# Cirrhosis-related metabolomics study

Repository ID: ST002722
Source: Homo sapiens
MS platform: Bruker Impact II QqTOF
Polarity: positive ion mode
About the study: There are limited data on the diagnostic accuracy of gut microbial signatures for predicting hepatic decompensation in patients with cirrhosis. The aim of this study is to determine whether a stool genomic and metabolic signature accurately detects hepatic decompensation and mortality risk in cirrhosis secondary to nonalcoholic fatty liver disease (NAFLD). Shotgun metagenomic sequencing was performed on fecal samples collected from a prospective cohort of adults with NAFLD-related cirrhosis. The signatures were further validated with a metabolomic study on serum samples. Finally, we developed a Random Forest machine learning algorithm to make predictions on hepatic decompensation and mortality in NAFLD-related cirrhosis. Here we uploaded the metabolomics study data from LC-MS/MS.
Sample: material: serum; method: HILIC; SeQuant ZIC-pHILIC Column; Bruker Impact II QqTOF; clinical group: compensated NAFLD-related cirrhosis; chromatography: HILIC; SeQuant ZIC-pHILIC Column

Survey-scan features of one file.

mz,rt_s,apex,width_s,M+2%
173.984,1146,6.2e2,10,-
217.038,1149,6.6e2,11,-
315.231,1150,3.9e2,4,-
311.200,1151,8.0e2,37,-
172.988,1151,4.5e2,4,-
157.017,1151,1.2e3,11,-
73.064,1151,5.0e2,8,-
175.119,1152,6.6e2,12,-
82.026,1152,1.2e3,9,-
186.995,1153,5.1e2,15,-
315.230,1154,6.3e2,8,-
86.096,1157,3.8e2,5,-
140.068,1157,1.6e3,3,-
116.986,1158,5.8e2,13,-
175.027,1159,7.2e2,16,-
175.118,1159,5.9e2,4,-
156.042,1162,7.3e2,13,-
116.986,1162,5.7e2,3,-
177.006,1162,5.3e2,11,-
125.071,1163,6.0e2,6,-
173.985,1164,7.0e2,24,-
147.113,1165,5.3e2,4,-
246.205,1167,8.3e2,33,-
73.064,1167,4.3e2,3,-
175.027,1167,7.6e2,16,-
315.231,1167,6.0e2,5,-
315.231,1172,5.3e2,4,-
175.118,1173,8.1e2,26,-
217.038,1173,6.4e2,11,-
177.006,1174,8.4e2,4,-
163.019,1177,3.7e2,3,-
158.996,1178,6.1e2,6,-
305.967,1181,3.5e2,4,-
132.101,1184,5.3e2,3,-
125.071,1184,4.8e2,5,-
173.984,1185,6.0e2,6,-
163.019,1186,5.8e2,4,-
116.986,1186,5.6e2,5,-
315.231,1187,6.2e2,18,-
186.995,1190,3.7e2,3,-
175.027,1193,8.6e2,19,-
311.200,1193,8.0e2,10,-
217.037,1193,6.4e2,11,-
132.102,1194,5.9e2,5,-
175.119,1194,5.6e2,3,-
116.071,1195,5.5e2,2,-
311.198,1196,8.9e2,1,-
116.986,1197,4.8e2,3,-
158.996,1199,6.9e2,19,-
73.065,1201,4.1e2,3,-
217.035,1202,4.9e2,5,-
128.070,1203,5.8e2,5,-
163.017,1204,5.0e2,8,-
177.006,1205,6.3e2,7,-
125.070,1206,5.9e2,5,-
217.038,1206,7.9e2,8,-
173.984,1206,6.2e2,18,-
311.200,1207,8.2e2,20,-
315.231,1210,8.8e2,19,-
175.028,1210,6.7e2,13,-
128.071,1213,4.9e2,3,-
217.037,1214,5.6e2,6,-
246.206,1217,7.0e2,33,-
158.996,1218,5.6e2,12,-
132.102,1218,5.2e2,3,-
116.986,1221,6.7e2,3,-
132.102,1222,5.8e2,3,-
177.006,1227,6.8e2,10,-
158.996,1229,5.9e2,11,-
132.102,1229,5.8e2,6,-
329.211,1229,5.2e2,3,-
163.018,1229,6.9e2,3,-
315.234,1231,5.3e2,2,-
217.038,1232,8.5e2,16,-
305.967,1233,5.8e2,4,-
116.986,1234,6.0e2,5,-
329.208,1234,5.5e2,5,-
173.985,1235,7.5e2,22,-
128.070,1235,5.2e2,10,-
163.017,1238,5.5e2,3,-
128.070,1238,5.1e2,2,-
315.232,1239,6.5e2,8,-
158.997,1240,4.8e2,5,-
132.102,1241,5.7e2,5,-
305.966,1242,4.8e2,4,-
125.071,1242,5.8e2,4,-
219.052,1246,4.7e2,3,-
116.986,1246,1.0e3,21,-
177.007,1248,5.0e2,7,-
175.027,1249,7.8e2,32,-
246.206,1249,6.1e2,4,-
315.230,1249,5.8e2,7,-
132.101,1250,4.9e2,4,-
217.037,1250,6.8e2,10,-
217.039,1251,7.0e2,5,-
246.204,1253,5.2e2,3,-
132.102,1253,5.5e2,1,-
163.018,1255,7.6e2,20,-
128.070,1255,5.4e2,4,-
173.985,1256,6.5e2,16,-
132.102,1256,7.9e2,7,-
177.006,1257,7.1e2,5,-
246.205,1257,6.1e2,7,-
125.071,1259,5.8e2,6,-
329.210,1261,4.5e2,5,-
217.039,1261,6.4e2,5,-
177.007,1261,6.4e2,5,-
173.984,1261,7.6e2,3,-
305.967,1261,5.1e2,3,-
140.068,1262,6.7e2,16,-
246.208,1263,5.2e2,3,-
315.231,1264,7.7e2,15,-
128.070,1264,5.2e2,5,-
246.205,1265,7.5e2,5,-
173.985,1265,5.0e2,6,-
132.101,1268,6.3e2,5,-
73.065,1268,5.6e2,8,-
163.017,1270,6.9e2,13,-
305.965,1272,5.3e2,8,-
177.007,1273,5.7e2,8,-
125.071,1274,6.1e2,5,-
246.206,1275,5.5e2,2,-
140.068,1275,6.9e2,11,-
329.211,1275,5.0e2,13,-
82.026,1277,7.3e2,20,-
128.070,1278,3.9e2,2,-
246.206,1278,4.5e2,4,-
132.101,1278,5.3e2,4,-
116.986,1278,5.7e2,13,-
143.054,1278,4.6e2,3,-
173.985,1279,4.9e2,5,-
217.037,1282,8.1e2,7,-
235.049,1282,5.2e2,7,-
125.071,1283,4.8e2,3,-
132.102,1284,5.5e2,2,-
305.966,1284,5.3e2,9,-
177.006,1289,5.5e2,10,-
116.986,1289,5.2e2,5,-
315.231,1290,7.1e2,26,-
86.096,1290,3.7e2,4,-
329.210,1290,6.0e2,18,-
235.049,1291,5.9e2,2,-
246.205,1292,6.8e2,5,-
157.017,1294,1.2e3,49,-
305.967,1295,6.6e2,6,-
125.071,1296,5.4e2,8,-
158.996,1297,7.7e2,58,-
195.018,1298,3.3e2,3,-
116.986,1298,6.1e2,5,-
235.048,1298,4.5e2,4,-
246.206,1300,5.4e2,4,-
140.068,1300,5.3e2,5,-
172.988,1300,4.0e2,2,-
305.966,1301,7.6e2,3,-
305.967,1305,6.5e2,9,-
246.205,1305,5.2e2,5,-
82.026,1305,5.9e2,2,-
329.211,1305,4.9e2,3,-
140.067,1306,6.4e2,7,-
177.006,1307,6.3e2,10,-
173.984,1307,5.9e2,19,-
205.065,1310,4.0e2,5,-
73.064,1310,4.5e2,2,-
329.210,1312,4.5e2,4,-
125.071,1312,6.2e2,14,-
219.053,1312,5.2e2,8,-
311.200,1314,9.0e2,15,-
82.026,1314,8.1e2,10,-
140.067,1315,7.5e2,4,-
329.212,1316,4.5e2,2,-
158.996,1317,6.8e2,19,-
173.984,1317,5.4e2,10,-
177.006,1319,5.7e2,9,-
140.068,1321,6.0e2,13,-
73.065,1321,4.7e2,2,-
128.070,1322,5.6e2,11,-
82.026,1322,8.7e2,11,-
311.202,1324,7.9e2,2,-
177.006,1325,5.6e2,3,-
235.047,1325,4.9e2,4,-
116.986,1326,6.6e2,22,-
128.070,1326,4.9e2,2,-
311.201,1328,8.1e2,4,-
132.101,1331,5.9e2,2,-
125.071,1331,6.1e2,5,-
177.006,1331,5.2e2,4,-
73.064,1331,4.7e2,8,-
305.963,1333,7.2e2,4,-
177.007,1335,6.0e2,9,-
143.053,1335,4.9e2,4,-
173.985,1336,5.9e2,14,-
86.096,1336,4.6e2,2,-
132.101,1337,7.2e2,13,-
217.037,1337,7.6e2,29,-
311.200,1338,9.7e2,11,-
329.212,1338,6.3e2,2,-
163.017,1339,7.3e2,44,-
116.986,1341,8.9e2,14,-
140.068,1341,6.8e2,3,-
73.064,1343,4.1e2,3,-
